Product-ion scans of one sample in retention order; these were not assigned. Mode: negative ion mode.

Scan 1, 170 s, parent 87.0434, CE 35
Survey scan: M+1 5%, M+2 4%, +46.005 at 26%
51.865 ... 0.010; 59.462 ... 0.010; 69.585 ... 0.011; 74.440 ... 0.013; 87.043 ... 1.000

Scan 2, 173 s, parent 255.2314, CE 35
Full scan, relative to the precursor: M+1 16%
255.089 ... 0.007; 255.111 ... 0.006; 255.231 ... 1.000; 255.286 ... 0.007

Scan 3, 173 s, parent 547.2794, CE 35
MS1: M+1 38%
53.921 ... 0.050; 485.280 ... 1.000

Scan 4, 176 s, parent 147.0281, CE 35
57.033 ... 0.295; 58.062 ... 0.271; 70.040 ... 0.282; 85.028 ... 0.670; 87.007 ... 0.556; 147.027 ... 1.000

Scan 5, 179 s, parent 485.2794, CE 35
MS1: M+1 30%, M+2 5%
53.918 ... 0.011; 53.921 ... 0.050; 485.280 ... 1.000

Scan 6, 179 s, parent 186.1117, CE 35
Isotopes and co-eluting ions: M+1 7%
68.049 ... 0.032; 87.043 ... 0.120; 97.064 ... 0.051; 125.095 ... 1.000; 126.099 ... 0.032; 142.122 ... 0.079; 168.101 ... 0.036; 186.112 ... 0.764

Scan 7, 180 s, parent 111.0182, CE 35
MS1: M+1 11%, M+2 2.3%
73.006 ... 0.016; 83.012 ... 0.030; 85.106 ... 0.020; 111.018 ... 1.000

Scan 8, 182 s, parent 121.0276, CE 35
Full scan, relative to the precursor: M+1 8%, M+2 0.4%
54.971 ... 0.013; 74.001 ... 0.014; 93.033 ... 0.056; 121.028 ... 1.000

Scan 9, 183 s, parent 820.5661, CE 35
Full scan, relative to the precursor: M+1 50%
78.957 ... 0.255; 124.999 ... 0.505; 152.994 ... 0.093; 163.015 ... 0.080; 179.010 ... 0.069; 195.138 ... 0.033; 253.215 ... 0.059; 255.231 ... 0.991; 281.247 ... 1.000

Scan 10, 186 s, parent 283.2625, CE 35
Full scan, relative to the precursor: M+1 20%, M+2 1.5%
283.138 ... 0.010; 283.262 ... 1.000

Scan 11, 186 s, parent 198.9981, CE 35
58.992 ... 0.228; 68.994 ... 0.273; 128.995 ... 1.000; 146.986 ... 0.127; 181.133 ... 0.578

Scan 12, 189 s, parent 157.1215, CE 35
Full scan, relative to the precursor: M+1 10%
84.044 ... 0.022; 86.059 ... 0.102; 90.970 ... 0.059; 95.049 ... 0.025; 112.032 ... 0.024; 112.039 ... 0.119; 113.059 ... 0.107; 114.054 ... 0.046; 116.070 ... 0.021; 157.122 ... 1.000

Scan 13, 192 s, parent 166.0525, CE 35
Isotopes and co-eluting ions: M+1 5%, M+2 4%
68.994 ... 0.121; 71.012 ... 0.115; 81.951 ... 1.000; 81.959 ... 0.201; 82.959 ... 0.105; 96.043 ... 0.096; 104.084 ... 0.086; 150.986 ... 0.252

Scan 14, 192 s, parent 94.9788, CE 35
76.968 ... 1.000; 94.979 ... 0.772

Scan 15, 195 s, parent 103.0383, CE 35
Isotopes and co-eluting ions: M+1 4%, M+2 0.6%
57.033 ... 0.553; 59.012 ... 0.047; 60.007 ... 0.050; 85.028 ... 0.033; 101.022 ... 0.044; 103.038 ... 1.000

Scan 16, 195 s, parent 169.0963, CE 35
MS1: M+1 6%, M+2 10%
71.012 ... 0.069; 97.064 ... 0.031; 125.095 ... 0.104; 142.122 ... 0.085; 150.987 ... 0.115; 169.096 ... 1.000

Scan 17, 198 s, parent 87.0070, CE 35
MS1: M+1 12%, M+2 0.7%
59.012 ... 0.123; 76.567 ... 0.041; 87.007 ... 1.000

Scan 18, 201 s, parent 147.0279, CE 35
56.004 ... 0.253; 59.012 ... 0.650; 68.994 ... 0.340; 71.012 ... 0.301; 85.028 ... 0.390; 87.007 ... 0.537; 94.125 ... 0.320; 107.035 ... 0.280; 147.027 ... 1.000

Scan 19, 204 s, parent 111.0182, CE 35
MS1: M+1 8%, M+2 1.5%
51.921 ... 0.006; 67.017 ... 0.009; 68.013 ... 0.008; 72.903 ... 0.008; 83.012 ... 0.013; 88.045 ... 0.008; 111.018 ... 1.000

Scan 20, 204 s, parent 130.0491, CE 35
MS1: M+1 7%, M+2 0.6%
86.023 ... 0.061; 88.039 ... 1.000; 130.049 ... 0.110

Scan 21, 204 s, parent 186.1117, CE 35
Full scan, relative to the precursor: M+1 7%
68.049 ... 0.133; 87.043 ... 0.285; 97.064 ... 0.038; 112.039 ... 0.111; 115.960 ... 0.037; 125.095 ... 1.000; 126.099 ... 0.046; 142.122 ... 0.082; 143.070 ... 0.037; 186.112 ... 0.816

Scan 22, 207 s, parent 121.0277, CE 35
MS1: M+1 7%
84.875 ... 0.017; 88.022 ... 0.014; 93.033 ... 0.059; 121.028 ... 1.000

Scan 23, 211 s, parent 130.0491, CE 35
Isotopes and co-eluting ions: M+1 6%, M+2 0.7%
71.012 ... 0.121; 88.039 ... 1.000; 91.049 ... 0.283; 103.118 ... 0.106; 115.918 ... 0.135

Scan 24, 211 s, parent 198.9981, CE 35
58.992 ... 0.202; 68.994 ... 0.277; 128.995 ... 1.000; 146.986 ... 0.156; 181.133 ... 0.467

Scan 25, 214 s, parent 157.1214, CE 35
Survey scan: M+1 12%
74.992 ... 0.021; 85.064 ... 0.025; 86.059 ... 0.034; 90.970 ... 0.054; 97.064 ... 0.041; 112.039 ... 0.033; 113.059 ... 0.155; 114.055 ... 0.049; 114.091 ... 0.030; 157.122 ... 1.000

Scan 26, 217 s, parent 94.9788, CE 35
76.968 ... 1.000; 94.979 ... 0.762

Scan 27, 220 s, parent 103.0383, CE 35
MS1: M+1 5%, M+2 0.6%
57.033 ... 0.148; 59.012 ... 1.000; 60.007 ... 0.068; 103.038 ... 0.493

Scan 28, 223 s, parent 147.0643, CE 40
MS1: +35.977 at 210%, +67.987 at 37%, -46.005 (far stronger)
59.012 ... 0.809; 69.095 ... 0.290; 87.007 ... 0.821; 120.065 ... 0.456; 147.064 ... 1.000

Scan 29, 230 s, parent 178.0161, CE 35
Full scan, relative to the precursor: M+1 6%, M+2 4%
60.991 ... 0.017; 70.028 ... 0.114; 79.956 ... 0.095; 80.963 ... 0.225; 94.979 ... 0.017; 106.979 ... 0.133; 121.990 ... 0.029; 148.999 ... 0.030; 150.021 ... 0.120; 178.016 ... 1.000

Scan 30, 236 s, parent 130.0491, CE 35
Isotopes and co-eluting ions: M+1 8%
58.028 ... 0.145; 87.044 ... 0.033; 88.039 ... 1.000; 130.049 ... 0.124

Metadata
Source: Mus musculus
Acquired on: Thermo Q Exactive Orbitrap
Study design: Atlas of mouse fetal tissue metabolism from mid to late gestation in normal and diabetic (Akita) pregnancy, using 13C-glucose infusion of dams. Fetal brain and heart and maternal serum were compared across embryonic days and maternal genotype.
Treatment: 13C-glucose infusion of dam for 3 hours
Material: fetal brain
Genotype: wild type dam
Health: normal pregnancy (euglycemic)
Time: embryonic day 12
Project: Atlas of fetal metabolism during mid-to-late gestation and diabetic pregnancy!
